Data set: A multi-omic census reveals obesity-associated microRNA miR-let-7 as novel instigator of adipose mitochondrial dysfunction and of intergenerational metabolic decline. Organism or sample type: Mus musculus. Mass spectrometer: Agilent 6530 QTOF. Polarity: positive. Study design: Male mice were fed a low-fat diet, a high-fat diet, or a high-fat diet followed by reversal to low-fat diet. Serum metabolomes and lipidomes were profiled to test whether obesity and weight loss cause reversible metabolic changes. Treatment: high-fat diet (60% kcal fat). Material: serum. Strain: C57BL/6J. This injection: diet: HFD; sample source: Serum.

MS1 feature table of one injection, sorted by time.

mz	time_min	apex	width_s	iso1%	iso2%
695.135	1.10	1.1e3	4	-	-
531.931	1.10	9.9e2	3	-	-
569.925	1.10	9.4e2	2	-	-
587.892	1.10	9.0e2	3	-	-
623.870	1.10	8.5e2	3	-	-
705.802	1.10	7.7e2	3	-	-
707.825	1.10	7.1e2	2	-	-
165.012	1.10	2.2e3	7	-	-
414.016	1.10	2.0e3	3	-	-
761.079	1.10	1.9e3	3	31	-
739.101	1.10	1.5e3	2	-	-
465.971	1.10	1.3e3	2	-	-
589.891	1.10	7.3e2	2	-	-
158.036	1.10	7.2e2	5	-	-
229.118	1.11	4.1e3	3	17	-
212.102	1.11	3.0e3	4	-	-
90.977	1.11	2.1e3	7	-	-
451.991	1.11	1.8e3	3	23	-
158.964	1.11	1.6e3	5	-	-
959.963	1.11	1.5e3	10	-	-
130.118	1.11	1.1e3	2	-	-
625.868	1.11	1.0e3	3	-	-
694.138	1.11	7.3e2	23	-	-
197.052	1.11	1.5e3	4	-	-
186.076	1.11	1.1e3	3	-	-
346.193	1.11	1.0e3	3	-	-
549.935	1.11	7.1e2	3	-	-
103.039	1.12	1.6e3	6	-	-
490.002	1.12	1.4e3	4	-	-
484.276	1.12	1.0e3	5	-	-
282.049	1.12	3.9e3	3	-	-
349.170	1.12	2.4e3	3	-	-
320.962	1.12	1.6e3	2	-	-
509.161	1.12	1.4e3	2	-	-
106.168	1.12	1.3e3	3	-	-
430.006	1.12	8.8e2	6	-	-
174.090	1.13	1.9e3	3	-	-
247.165	1.13	1.9e3	2	-	-
245.100	1.13	1.8e3	2	-	-
324.033	1.13	1.2e3	2	-	-
361.171	1.13	1.0e3	2	-	-
132.203	1.13	9.7e2	3	-	-
357.153	1.13	2.1e3	3	-	-
98.984	1.13	1.9e3	6	-	-
174.149	1.13	1.7e3	2	-	-
174.087	1.13	1.6e3	4	-	-
263.075	1.13	1.0e3	2	-	-
570.011	1.13	7.9e2	3	-	-
182.984	1.13	7.3e2	5	-	-
231.167	1.14	1.6e3	2	-	-
194.114	1.14	7.8e2	3	-	-
141.066	1.15	1.7e3	2	-	-
375.052	1.15	1.6e3	3	-	-
323.009	1.15	1.6e3	4	-	-
274.913	1.15	1.6e3	4	-	-
196.097	1.15	1.3e3	2	-	-
298.950	1.15	1.2e3	4	-	-
316.895	1.15	1.0e3	2	-	-
157.010	1.15	1.6e3	3	-	-
215.017	1.15	1.3e3	4	-	-
260.931	1.15	9.8e2	4	-	-
393.025	1.15	9.5e2	2	-	-
205.058	1.15	7.7e2	2	-	-
248.114	1.16	2.5e3	2	-	-
194.967	1.16	2.2e3	3	-	-
334.996	1.16	1.9e3	2	-	-
356.977	1.16	1.7e3	3	-	-
320.945	1.16	1.7e3	2	-	-
231.049	1.16	1.3e3	4	-	-
586.011	1.16	1.1e3	2	-	-
198.092	1.16	1.0e3	7	-	-
556.929	1.16	9.1e2	2	-	-
261.108	1.16	8.8e2	4	-	-
588.090	1.16	7.7e2	3	-	-
347.969	1.16	7.2e2	2	-	-
258.937	1.16	2.9e3	4	-	-
192.033	1.16	2.7e3	4	-	-
148.961	1.16	2.0e3	3	-	-
236.992	1.16	2.0e3	3	-	-
101.062	1.16	1.9e3	3	-	-
190.948	1.16	1.4e3	2	-	-
150.996	1.16	1.3e3	2	-	-
152.057	1.16	1.2e3	3	-	-
288.992	1.16	1.2e3	3	-	-
177.039	1.17	2.0e3	3	-	-
381.038	1.17	1.7e3	4	-	-
242.985	1.17	1.5e3	5	-	-
172.960	1.17	1.2e3	8	-	-
377.006	1.17	1.1e3	2	-	-
564.026	1.17	1.0e3	4	-	-
398.989	1.17	9.9e2	3	-	-
314.081	1.17	7.1e2	2	-	-
221.006	1.17	3.3e3	5	-	-
193.095	1.17	9.6e2	3	-	-
189.124	1.18	3.2e3	3	-	-
323.005	1.18	1.3e3	2	-	-
336.921	1.18	1.1e3	2	-	-
459.024	1.18	7.1e2	2	-	-
186.084	1.18	2.9e3	4	-	-
263.073	1.18	1.5e3	6	-	-
